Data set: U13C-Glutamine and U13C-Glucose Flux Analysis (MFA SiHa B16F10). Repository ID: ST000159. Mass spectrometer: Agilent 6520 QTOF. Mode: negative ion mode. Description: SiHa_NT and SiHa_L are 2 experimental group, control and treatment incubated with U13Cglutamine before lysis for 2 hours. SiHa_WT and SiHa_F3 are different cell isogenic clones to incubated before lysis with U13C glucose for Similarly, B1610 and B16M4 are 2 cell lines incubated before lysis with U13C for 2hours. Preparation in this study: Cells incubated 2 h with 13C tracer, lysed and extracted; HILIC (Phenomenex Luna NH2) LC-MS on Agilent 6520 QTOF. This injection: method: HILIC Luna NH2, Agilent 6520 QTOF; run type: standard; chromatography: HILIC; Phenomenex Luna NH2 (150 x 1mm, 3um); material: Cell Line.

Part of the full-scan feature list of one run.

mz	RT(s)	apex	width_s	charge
438.968	948	2.2e3	34	-
233.053	948	2.1e3	6	-
195.912	948	1.4e3	5	-
338.970	948	1.3e3	14	-
377.191	948	1.2e3	55	-
261.134	948	1.2e3	10	-
499.168	948	1.1e3	23	-
643.365	948	1.0e3	35	-
280.988	948	9.7e2	11	-
273.010	949	1.4e3	7	-
463.274	949	1.3e3	24	-
404.229	949	1.2e3	9	-
249.039	949	1.0e3	14	-
254.907	949	9.6e2	8	-
234.078	949	9.6e2	44	-
459.286	949	9.5e2	5	-
475.844	950	2.4e3	42	-
306.078	950	1.9e3	30	-
448.266	950	1.4e3	48	-
405.161	950	1.4e3	39	-
309.104	950	1.0e3	11	-
254.963	950	1.0e3	37	-
209.067	950	9.7e2	14	-
285.050	951	1.9e3	52	-
234.925	951	1.7e3	21	-
325.031	951	1.1e3	7	-
259.923	951	1.1e3	52	-
330.991	951	1.0e3	9	-
211.080	952	1.6e3	35	-
274.882	952	1.5e3	13	-
489.068	952	1.3e3	14	-
458.834	952	1.0e3	23	-
208.076	953	2.1e3	8	-
257.927	953	1.3e3	21	-
415.877	953	9.6e2	47	-
456.834	954	2.1e3	54	-
288.912	954	1.7e3	18	-
440.876	954	1.7e3	51	-
412.827	954	1.6e3	40	-
340.983	954	1.3e3	14	-
277.125	954	1.1e3	11	-
474.284	954	9.8e2	34	-
500.845	954	9.6e2	14	-
395.871	955	2.5e3	38	-
208.073	955	2.3e3	92	-
275.110	955	2.2e3	16	-
233.051	955	2.2e3	18	-
459.298	955	1.2e3	7	-
352.861	956	1.8e3	55	-
195.908	956	1.6e3	8	-
261.130	956	1.6e3	37	-
312.990	956	1.4e3	57	-
334.148	956	1.2e3	69	-
476.842	957	1.9e3	46	-
437.974	957	1.8e3	46	-
447.275	957	1.7e3	116	-
293.893	957	1.5e3	25	-
304.171	957	1.2e3	25	-
320.167	957	1.0e3	12	-
265.006	958	2.6e3	23	-
414.877	958	2.4e3	52	-
398.865	958	2.3e3	49	1
253.028	958	2.1e3	13	-
433.279	958	1.4e3	8	-
273.014	958	1.3e3	28	-
296.085	958	1.0e3	27	-
150.937	958	9.6e2	30	-
275.112	959	2.3e3	13	-
473.848	959	1.8e3	48	-
461.290	959	1.6e3	105	-
518.852	959	1.6e3	43	1
294.894	959	1.3e3	30	-
534.811	960	2.2e3	53	1
318.151	960	2.1e3	121	-
356.997	960	1.8e3	52	1
434.975	960	1.5e3	20	-
350.864	960	1.3e3	12	-
112.940	960	1.0e3	23	-
477.290	960	1.0e3	20	-
578.818	961	1.5e3	33	1
270.942	961	1.4e3	34	-
177.037	962	2.4e3	26	-
156.950	962	2.3e3	114	-
370.871	962	1.8e3	55	-
195.913	962	1.5e3	10	-
418.243	962	1.2e3	13	-
309.100	962	1.1e3	8	-
433.287	963	1.2e3	22	-
186.977	963	1.2e3	17	-
235.110	963	1.1e3	22	-
291.101	964	1.5e3	22	-
399.100	964	1.2e3	14	-
168.994	965	2.0e3	8	-
111.010	965	1.0e3	17	-
363.206	965	9.8e2	43	-
277.122	966	1.3e3	19	-
180.993	966	1.1e3	16	-
257.928	966	1.0e3	31	-
430.246	966	9.7e2	20	-
254.909	967	9.9e2	17	-
